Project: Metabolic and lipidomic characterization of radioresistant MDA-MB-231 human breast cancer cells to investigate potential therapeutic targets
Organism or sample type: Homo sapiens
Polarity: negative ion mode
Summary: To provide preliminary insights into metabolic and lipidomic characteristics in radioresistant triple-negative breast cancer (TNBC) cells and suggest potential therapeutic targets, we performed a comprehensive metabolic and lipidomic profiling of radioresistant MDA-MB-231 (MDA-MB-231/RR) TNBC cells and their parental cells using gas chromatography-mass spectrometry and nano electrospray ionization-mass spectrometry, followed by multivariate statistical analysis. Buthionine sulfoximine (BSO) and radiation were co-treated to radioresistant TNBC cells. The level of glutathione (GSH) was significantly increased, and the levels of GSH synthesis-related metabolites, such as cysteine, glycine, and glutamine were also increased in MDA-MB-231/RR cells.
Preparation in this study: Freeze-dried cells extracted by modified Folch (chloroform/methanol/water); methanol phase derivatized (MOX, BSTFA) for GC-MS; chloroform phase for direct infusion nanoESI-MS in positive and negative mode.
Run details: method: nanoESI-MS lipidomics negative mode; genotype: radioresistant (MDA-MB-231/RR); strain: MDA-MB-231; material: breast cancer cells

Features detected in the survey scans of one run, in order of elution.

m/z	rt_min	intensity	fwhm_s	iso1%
613.3	0.70	5.0e3	8	-
775.6	0.70	4.6e3	7	-
550.2	0.70	4.3e3	9	-
511.3	0.70	3.8e3	4	-
549.1	0.70	3.8e3	11	-
810.3	0.70	3.6e3	6	-
576.4	0.70	3.2e3	1	-
718.5	0.70	7.2e3	6	-
583.3	0.70	6.2e3	5	-
595.6	0.70	5.2e3	1	-
557.0	0.70	4.8e3	6	-
831.8	0.70	3.9e3	12	-
718.3	0.70	3.8e3	1	-
833.2	0.70	3.5e3	9	-
774.6	0.70	2.9e3	12	-
808.2	0.70	7.5e3	13	-
748.6	0.70	5.7e3	6	58
1067.5	0.70	4.4e3	9	-
534.2	0.70	3.6e3	7	-
758.6	0.70	3.1e3	1	-
599.0	0.70	3.0e3	2	-
863.6	0.71	4.6e3	4	-
593.3	0.71	4.0e3	6	-
1065.8	0.71	3.9e3	7	-
1069.9	0.71	3.4e3	5	-
1036.8	0.71	3.0e3	1	100
761.3	0.71	6.4e3	7	-
579.4	0.71	3.9e3	1	-
642.0	0.71	3.5e3	6	-
832.6	0.71	3.4e3	8	-
863.4	0.71	3.3e3	1	-
1062.1	0.71	3.0e3	5	-
818.5	0.71	5.2e3	5	-
1068.5	0.71	4.4e3	7	-
600.0	0.71	4.2e3	6	-
640.1	0.71	3.9e3	5	-
883.6	0.71	3.1e3	8	-
666.2	0.71	6.3e3	7	-
887.6	0.71	6.0e3	6	-
611.7	0.71	5.9e3	4	-
557.7	0.71	4.0e3	8	-
591.1	0.71	3.4e3	7	-
559.1	0.71	7.5e3	5	-
607.1	0.71	6.8e3	4	-
632.2	0.71	5.3e3	5	-
575.9	0.71	4.8e3	7	-
806.5	0.71	4.3e3	9	-
551.9	0.71	4.2e3	8	-
862.7	0.71	3.7e3	3	-
861.6	0.71	3.4e3	6	-
862.6	0.71	3.3e3	2	-
568.1	0.72	7.4e3	10	-
565.7	0.72	7.0e3	6	-
758.2	0.72	5.1e3	9	-
597.3	0.72	4.8e3	11	-
784.1	0.72	4.4e3	2	-
805.6	0.72	3.9e3	2	-
762.6	0.72	3.2e3	6	-
811.3	0.72	3.1e3	2	-
1055.7	0.72	3.0e3	1	-
583.1	0.72	6.7e3	3	-
539.4	0.72	4.1e3	2	-
1063.5	0.72	3.7e3	1	-
577.2	0.72	3.5e3	9	-
1038.7	0.72	3.0e3	9	-
616.2	0.72	7.5e3	3	-
611.8	0.72	7.1e3	7	-
1088.5	0.72	3.7e3	9	-
609.0	0.72	6.7e3	1	-
808.3	0.72	6.5e3	3	-
719.6	0.72	4.9e3	4	-
721.5	0.72	3.7e3	14	-
536.0	0.72	7.1e3	9	-
607.6	0.72	4.7e3	5	-
861.6	0.72	3.5e3	8	-
791.1	0.72	2.9e3	2	-
790.4	0.73	4.7e3	5	-
615.5	0.73	4.3e3	2	-
819.6	0.73	4.2e3	3	-
598.3	0.73	4.0e3	9	-
873.4	0.73	3.0e3	1	-
807.1	0.73	6.3e3	5	-
888.6	0.73	3.1e3	7	-
611.4	0.73	6.0e3	3	-
835.7	0.73	5.2e3	4	-
630.0	0.73	3.6e3	9	-
533.2	0.73	3.3e3	8	-
583.6	0.73	6.0e3	6	-
809.0	0.73	5.8e3	11	-
818.5	0.73	5.6e3	3	-
581.6	0.73	3.4e3	1	-
749.6	0.73	3.1e3	4	-
789.6	0.74	5.3e3	2	-
580.2	0.74	4.8e3	2	-
776.5	0.74	3.6e3	4	-
612.1	0.74	6.8e3	2	-
834.2	0.74	3.4e3	6	-
722.5	0.74	3.4e3	6	72
1064.1	0.74	3.2e3	3	-
598.6	0.74	3.0e3	3	-
582.2	0.74	6.9e3	5	-
611.0	0.74	6.5e3	9	-
761.6	0.74	5.4e3	3	72
576.1	0.74	5.2e3	9	-
887.6	0.74	4.8e3	3	-
835.6	0.74	4.7e3	5	-
552.4	0.74	4.0e3	2	55
834.1	0.74	3.8e3	19	-
804.7	0.74	3.4e3	13	-
540.1	0.74	3.3e3	2	-
592.2	0.74	6.2e3	5	49
785.0	0.74	6.1e3	4	-
551.1	0.74	4.5e3	4	-
538.5	0.74	3.9e3	2	-
640.0	0.74	3.7e3	1	-
805.9	0.74	4.7e3	4	-
578.1	0.75	7.2e3	7	-
595.2	0.75	6.9e3	12	-
538.0	0.75	5.2e3	10	-
748.6	0.75	5.4e3	4	-
539.4	0.75	5.1e3	2	-
809.0	0.75	4.8e3	7	-
606.9	0.75	6.2e3	5	-
567.0	0.75	5.1e3	4	-
1063.8	0.75	4.0e3	2	-
633.2	0.75	3.9e3	3	-
617.4	0.75	3.7e3	3	-
1040.9	0.75	3.3e3	6	-
596.2	0.75	8.1e3	11	-
558.7	0.75	6.7e3	3	-
588.0	0.75	5.4e3	13	-
588.3	0.75	5.1e3	2	-
626.4	0.75	3.7e3	5	-
618.0	0.75	3.6e3	5	-
591.1	0.75	3.2e3	9	-
636.2	0.75	3.1e3	11	-
631.2	0.75	4.1e3	4	-
784.4	0.75	3.9e3	2	-
1066.8	0.75	3.5e3	6	-
832.2	0.75	3.0e3	4	-
761.6	0.76	5.3e3	2	-
558.4	0.76	5.0e3	6	-
550.1	0.76	4.9e3	10	-
615.0	0.76	4.2e3	9	-
626.1	0.76	3.9e3	12	-
569.1	0.76	3.8e3	15	-
1090.3	0.76	3.5e3	4	-
1039.1	0.76	3.3e3	4	-
604.8	0.76	3.2e3	14	-
759.8	0.76	7.1e3	7	-
608.4	0.76	6.9e3	15	-
561.0	0.76	6.9e3	6	-
759.6	0.76	6.7e3	6	-
534.7	0.76	6.2e3	2	-
536.2	0.76	5.9e3	2	-
594.9	0.76	5.4e3	7	-
808.8	0.76	4.7e3	1	-
599.7	0.76	3.6e3	2	-
722.6	0.76	3.4e3	4	-
600.3	0.76	3.6e3	1	-
626.7	0.76	3.5e3	2	-
831.3	0.76	3.1e3	4	-
760.9	0.76	7.2e3	10	-
611.2	0.76	6.7e3	11	-
863.6	0.76	4.9e3	5	-
600.1	0.76	4.6e3	10	55
597.1	0.76	4.6e3	5	-
764.3	0.76	3.1e3	4	-
510.1	0.76	3.0e3	11	-
588.9	0.77	3.8e3	4	-
567.6	0.77	3.8e3	1	-
577.1	0.77	3.6e3	12	-
844.5	0.77	3.2e3	7	-
820.5	0.77	3.2e3	7	-
609.2	0.77	8.2e3	7	-
742.6	0.77	3.3e3	4	-
582.8	0.77	8.1e3	19	-
760.7	0.77	7.0e3	2	-
552.2	0.77	4.4e3	19	-
613.5	0.77	4.0e3	3	-
833.5	0.77	3.7e3	1	-
634.3	0.77	3.4e3	14	-
776.7	0.77	3.4e3	2	79
812.4	0.77	3.1e3	4	-
596.4	0.77	6.5e3	3	-
535.4	0.77	6.1e3	2	-
789.2	0.77	5.9e3	4	-
1068.5	0.77	4.0e3	13	-
606.1	0.77	3.7e3	5	-
1039.6	0.77	3.5e3	5	-
721.6	0.77	3.0e3	5	-
630.9	0.78	4.5e3	5	-
1065.6	0.78	3.4e3	5	-
1041.7	0.78	3.3e3	6	-
601.0	0.78	3.2e3	3	-
1087.5	0.78	3.2e3	4	90
562.4	0.78	7.0e3	1	-
632.8	0.78	4.2e3	5	-
589.1	0.78	3.6e3	5	-
792.6	0.78	3.6e3	2	-
1060.8	0.78	3.1e3	4	-
583.9	0.78	6.1e3	4	-
719.6	0.78	3.8e3	4	-
744.6	0.78	3.5e3	2	-
599.5	0.78	3.4e3	2	-
749.6	0.78	3.3e3	4	-
785.1	0.78	5.9e3	5	-
538.7	0.78	5.1e3	5	-
835.6	0.78	4.6e3	2	-
758.4	0.78	4.4e3	4	-
667.1	0.78	3.9e3	3	-
885.2	0.78	3.8e3	1	-
540.2	0.78	3.5e3	7	-
833.6	0.78	3.4e3	10	-
560.0	0.78	4.7e3	12	-
805.2	0.78	3.3e3	2	-
616.2	0.79	7.0e3	4	-
808.2	0.79	6.1e3	3	-
585.6	0.79	5.9e3	3	-
591.0	0.79	3.7e3	8	-
721.5	0.79	3.5e3	8	-
484.3	0.79	3.0e3	3	-
718.6	0.79	6.2e3	6	-
597.4	0.79	4.6e3	9	-
559.8	0.79	4.4e3	7	-
550.3	0.79	3.6e3	1	-
888.6	0.79	3.3e3	7	-
538.4	0.79	3.9e3	2	-
639.8	0.79	3.3e3	4	-
864.6	0.79	3.0e3	6	-
628.2	0.79	3.0e3	11	54
610.8	0.79	7.8e3	4	-
607.0	0.79	5.5e3	5	-
540.0	0.79	3.5e3	9	-
508.6	0.79	3.4e3	4	-
644.0	0.79	2.9e3	4	-
609.6	0.80	5.8e3	7	-
511.1	0.80	4.4e3	9	-
784.2	0.80	4.3e3	3	-
810.6	0.80	3.8e3	4	-
693.5	0.80	3.2e3	7	53
533.0	0.80	3.1e3	1	-
596.3	0.80	6.6e3	3	-
789.3	0.80	6.3e3	11	80
748.6	0.80	6.2e3	8	57
887.6	0.80	6.0e3	4	-
597.0	0.80	5.2e3	4	-
534.1	0.80	4.2e3	6	-
617.2	0.80	3.5e3	2	-
1062.7	0.80	3.2e3	9	-
820.6	0.80	3.0e3	4	-
759.9	0.80	8.0e3	5	-
609.5	0.80	6.1e3	9	-
588.3	0.80	5.3e3	2	-
580.1	0.80	4.7e3	4	-
598.1	0.80	3.3e3	6	-
1031.7	0.80	3.1e3	1	-
750.5	0.80	3.9e3	11	59
1014.7	0.80	3.9e3	5	-
836.7	0.80	3.7e3	3	-
804.4	0.80	3.1e3	8	-
558.9	0.80	8.1e3	7	-
747.5	0.80	8.0e3	2	-
561.0	0.80	7.5e3	9	-
863.6	0.80	5.2e3	2	48
1040.6	0.80	4.1e3	13	-
581.2	0.80	3.7e3	4	-
549.1	0.80	3.5e3	5	-
568.2	0.81	7.3e3	9	-
539.3	0.81	6.6e3	3	43
593.4	0.81	4.5e3	5	-
766.6	0.81	4.5e3	4	-
819.3	0.81	4.1e3	1	-
1091.5	0.81	3.2e3	1	-
567.1	0.81	6.3e3	7	-
719.6	0.81	4.6e3	3	-
605.5	0.81	3.3e3	1	-
1043.3	0.81	3.0e3	3	-
539.0	0.81	6.0e3	15	-
748.7	0.81	5.1e3	1	-
790.0	0.81	3.7e3	2	-
750.6	0.81	3.7e3	7	-
667.1	0.81	3.5e3	4	-
861.6	0.81	3.4e3	7	57
760.9	0.81	6.1e3	7	-
1065.8	0.81	3.9e3	6	-
762.4	0.81	3.1e3	1	-
639.5	0.81	3.0e3	4	-
582.6	0.81	6.9e3	18	-
818.4	0.81	5.8e3	4	-
578.3	0.81	5.6e3	3	-
587.5	0.81	4.9e3	1	-
569.2	0.81	4.4e3	4	-
837.4	0.81	3.5e3	6	-
1063.2	0.81	3.4e3	2	-
792.5	0.81	3.0e3	4	-
785.2	0.82	7.2e3	3	-
615.2	0.82	5.1e3	5	-
598.4	0.82	3.2e3	1	-
1061.9	0.82	2.9e3	4	-
582.6	0.82	7.5e3	16	-
807.5	0.82	6.2e3	2	-
550.1	0.82	5.2e3	2	-
666.0	0.82	5.1e3	2	-
556.9	0.82	4.9e3	9	-
509.1	0.82	4.8e3	8	-
640.0	0.82	4.1e3	7	-
599.2	0.82	3.3e3	3	-
586.9	0.82	8.0e3	3	-
590.1	0.82	6.1e3	9	-
587.9	0.82	5.9e3	8	-
567.2	0.82	5.0e3	2	-
614.0	0.82	4.9e3	8	-
606.4	0.82	4.7e3	6	-
581.9	0.82	4.1e3	2	-
810.0	0.82	4.1e3	18	76
775.5	0.82	3.5e3	4	-
883.7	0.82	3.0e3	3	-
610.2	0.82	7.7e3	9	-
609.1	0.82	6.9e3	7	-
791.5	0.82	2.9e3	6	-
616.0	0.83	7.9e3	6	51
567.6	0.83	4.7e3	2	-
774.5	0.83	3.9e3	9	-
745.7	0.83	3.6e3	3	-
747.6	0.83	7.2e3	7	-
509.0	0.83	4.6e3	8	-
557.1	0.83	4.5e3	7	-
642.1	0.83	3.5e3	9	-
624.1	0.83	3.0e3	6	-
583.9	0.83	6.7e3	3	-
612.1	0.83	6.6e3	12	-
790.3	0.83	6.0e3	4	-
580.2	0.83	5.2e3	5	-
644.1	0.83	4.1e3	2	-
576.3	0.83	4.0e3	2	-
618.1	0.83	3.9e3	5	-
836.5	0.83	3.6e3	12	45
632.0	0.83	3.5e3	4	-
766.8	0.83	3.3e3	2	-
484.2	0.83	3.1e3	4	-
634.3	0.83	3.0e3	12	-
636.0	0.83	3.0e3	7	-
810.5	0.83	4.0e3	4	-
764.5	0.83	3.9e3	3	44
580.9	0.83	3.8e3	2	-
595.7	0.83	3.4e3	1	-
820.4	0.83	3.0e3	5	-
886.6	0.84	6.6e3	6	-
1068.7	0.84	3.4e3	1	-
888.6	0.84	3.2e3	6	-
615.3	0.84	4.6e3	6	-
552.1	0.84	4.5e3	7	-
758.1	0.84	4.5e3	6	-
600.3	0.84	4.1e3	5	-
592.6	0.84	3.4e3	1	-
641.8	0.84	3.1e3	2	-
608.2	0.84	6.6e3	6	-
832.5	0.84	3.4e3	2	-
554.3	0.84	2.9e3	1	-
559.5	0.84	4.8e3	6	-
667.2	0.84	4.0e3	5	53
598.2	0.84	3.8e3	6	-
624.3	0.84	3.4e3	7	-
577.4	0.85	4.7e3	3	-
834.0	0.85	4.7e3	11	-
1038.6	0.85	3.8e3	7	-
630.8	0.85	3.4e3	5	-
749.5	0.85	3.1e3	6	-
819.4	0.85	5.2e3	4	-
534.2	0.85	3.5e3	4	-
807.7	0.85	7.9e3	16	-
1062.0	0.85	3.5e3	9	-
588.1	0.85	5.5e3	1	-
718.6	0.85	5.4e3	5	74
834.1	0.85	4.0e3	8	-
747.3	0.85	3.9e3	1	-
1062.5	0.85	3.8e3	3	-
783.6	0.85	3.5e3	9	-
589.4	0.85	2.9e3	1	-
789.0	0.86	7.6e3	4	-
593.4	0.86	6.0e3	3	-
836.6	0.86	3.2e3	4	-
638.1	0.86	3.0e3	3	-
584.0	0.86	6.1e3	3	-
591.1	0.86	3.3e3	7	-
580.1	0.86	5.6e3	7	-
535.6	0.86	5.0e3	2	-
556.6	0.86	4.3e3	12	-
633.0	0.86	3.9e3	8	-
597.0	0.86	3.9e3	2	-
569.1	0.86	3.8e3	3	-
1088.3	0.86	3.3e3	28	86
626.1	0.86	3.7e3	8	-
1041.9	0.86	3.6e3	3	-
1040.4	0.86	3.2e3	4	-
592.2	0.86	6.1e3	10	-
597.2	0.86	4.6e3	3	-
809.7	0.87	4.6e3	15	70
607.3	0.87	4.5e3	3	-
